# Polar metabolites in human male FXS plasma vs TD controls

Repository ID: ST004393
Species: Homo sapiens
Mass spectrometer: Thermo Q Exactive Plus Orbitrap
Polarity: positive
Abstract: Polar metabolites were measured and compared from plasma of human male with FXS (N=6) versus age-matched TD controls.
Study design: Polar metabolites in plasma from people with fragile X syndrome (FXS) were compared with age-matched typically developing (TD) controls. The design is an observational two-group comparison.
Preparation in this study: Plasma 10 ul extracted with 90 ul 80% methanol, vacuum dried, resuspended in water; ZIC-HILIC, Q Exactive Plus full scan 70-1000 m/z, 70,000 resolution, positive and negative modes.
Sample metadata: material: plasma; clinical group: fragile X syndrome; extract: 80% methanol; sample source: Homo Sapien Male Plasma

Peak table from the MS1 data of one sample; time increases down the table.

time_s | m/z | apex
388 | 115.050 | 7.1e4
388 | 147.149 | 7.1e4
388 | 373.137 | 6.5e4
388 | 147.055 | 6.1e4
388 | 339.264 | 5.5e4
389 | 162.050 | 4.8e5
389 | 217.154 | 4.6e5
389 | 314.138 | 2.2e5
389 | 222.108 | 1.6e5
389 | 73.078 | 1.3e5
389 | 147.047 | 1.1e5
389 | 121.076 | 1.1e5
389 | 112.095 | 9.8e4
389 | 452.880 | 7.0e4
389 | 221.128 | 6.7e4
389 | 259.190 | 6.2e4
389 | 133.133 | 6.2e4
389 | 368.424 | 6.0e4
389 | 164.074 | 5.9e4
391 | 97.076 | 4.9e5
391 | 155.081 | 2.3e5
391 | 160.108 | 1.4e5
391 | 228.232 | 1.3e5
391 | 320.143 | 1.1e5
391 | 150.102 | 1.1e5
391 | 156.149 | 9.1e4
391 | 119.060 | 6.8e4
391 | 155.137 | 6.3e4
391 | 158.165 | 5.4e4
392 | 222.116 | 1.7e5
392 | 132.149 | 1.7e5
392 | 333.168 | 9.6e4
392 | 147.076 | 9.5e4
392 | 116.118 | 9.3e4
392 | 178.072 | 7.4e4
392 | 365.207 | 7.1e4
392 | 209.128 | 7.1e4
392 | 161.071 | 6.6e4
392 | 221.074 | 6.4e4
392 | 226.107 | 6.3e4
